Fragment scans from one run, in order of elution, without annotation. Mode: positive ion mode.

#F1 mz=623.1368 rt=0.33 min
(225.0542, 66)
(269.9373, 47)
(287.0534, 105)
(311.9496, 44)
(315.0782, 81)
(331.0462, 999)
(331.9538, 91)
(332.0523, 167)
(333.0531, 79)
(337.0617, 96)
(349.0580, 51)
(351.9535, 55)
(393.9680, 75)
(413.9692, 56)
(415.9767, 42)
(475.9956, 100)
(477.9897, 91)
(540.0071, 360)
(558.0200, 130)
(623.1354, 344)

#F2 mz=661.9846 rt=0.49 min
(169.0571, 116)
(203.0534, 195)
(308.9722, 91)
(315.0766, 399)
(316.1371, 57)
(325.0031, 79)
(359.0542, 57)
(368.9921, 82)
(371.0043, 85)
(375.0074, 91)
(417.8999, 79)
(441.8029, 101)
(443.9253, 170)
(454.9557, 79)
(475.0272, 53)
(478.9804, 91)
(489.4687, 50)
(495.9662, 94)
(502.9640, 75)
(512.8852, 82)
(515.9576, 63)
(518.9092, 57)
(520.9425, 57)
(526.9263, 113)
(529.2073, 50)
(555.0363, 82)
(576.0256, 69)
(597.9166, 79)
(622.0304, 261)
(659.9888, 999)
(661.9938, 94)

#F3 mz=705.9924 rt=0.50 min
(164.9170, 52)
(315.0785, 155)
(316.0880, 45)
(359.0386, 67)
(380.7869, 67)
(468.8268, 69)
(522.9852, 77)
(544.9038, 41)
(552.1362, 50)
(566.0116, 93)
(567.4545, 62)
(582.0677, 50)
(586.8459, 54)
(612.8444, 50)
(628.8351, 47)
(644.0145, 999)
(645.0184, 125)
(665.0007, 50)

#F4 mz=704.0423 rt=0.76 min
(602.0292, 46)
(644.0098, 999)
(645.0139, 115)
(646.0183, 51)

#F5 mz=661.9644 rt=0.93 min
(616.8230, 40)
(622.0283, 235)
(659.9862, 999)

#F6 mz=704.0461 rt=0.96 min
(83.0200, 58)
(353.9554, 55)
(514.8088, 47)
(519.9905, 48)
(539.8250, 62)
(587.3132, 53)
(603.0518, 68)
(641.5075, 45)
(643.4323, 40)
(644.0127, 999)
(645.0295, 246)
(646.0117, 45)
(702.1589, 48)

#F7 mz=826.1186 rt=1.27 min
(188.0693, 144)
(189.0753, 73)
(203.0482, 192)
(205.0956, 196)
(206.1042, 152)
(247.9289, 59)
(343.8175, 50)
(496.8074, 57)
(622.0266, 999)
(623.0223, 61)
(624.0381, 81)
(635.9475, 62)
(643.9462, 47)
(644.0089, 431)
(644.9938, 50)
(655.0187, 73)
(662.9873, 43)
(695.9706, 62)
(709.4305, 45)
(734.8260, 76)
(760.0831, 52)
(805.6505, 42)

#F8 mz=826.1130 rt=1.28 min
(188.0714, 332)
(203.0542, 80)
(205.0657, 57)
(205.0966, 470)
(212.9738, 64)
(291.9710, 49)
(318.8769, 43)
(335.9146, 65)
(419.0255, 46)
(419.9272, 70)
(621.8115, 85)
(622.0320, 999)
(623.0265, 167)
(644.0034, 344)
(645.0151, 106)
(656.9451, 47)
(704.8362, 46)
(714.8597, 41)
(753.9482, 54)

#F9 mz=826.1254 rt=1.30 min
(188.0709, 142)
(202.0600, 71)
(203.0501, 101)
(205.0977, 139)
(385.0348, 47)
(428.4634, 55)
(540.0018, 62)
(622.0273, 999)
(623.0361, 106)
(624.0392, 57)
(624.7847, 60)
(644.0174, 151)
(759.9438, 54)

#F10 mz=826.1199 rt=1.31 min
(188.0693, 106)
(203.0525, 43)
(205.0976, 395)
(206.1024, 119)
(622.0290, 999)
(623.0280, 172)
(624.0302, 103)
(644.0118, 150)

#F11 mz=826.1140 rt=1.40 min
(188.0702, 236)
(189.0724, 50)
(203.0535, 101)
(205.0984, 361)
(622.0308, 999)
(622.3096, 49)
(623.0309, 140)
(644.0161, 206)
(707.4488, 40)

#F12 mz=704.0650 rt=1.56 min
(589.2650, 45)
(644.0106, 999)
(645.0198, 142)

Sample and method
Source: Homo sapiens
MS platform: maXis
Preparation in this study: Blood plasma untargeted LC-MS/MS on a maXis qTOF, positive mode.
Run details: method: LC-MS/MS positive mode maXis; treatment: probe drugs (omeprazole, dextromethorphan, caffeine, midazolam); material: blood plasma; time: 030 min after dosing; clinical group: after antibiotics
Dataset: INN - Drug Metabolism Blood
Keywords: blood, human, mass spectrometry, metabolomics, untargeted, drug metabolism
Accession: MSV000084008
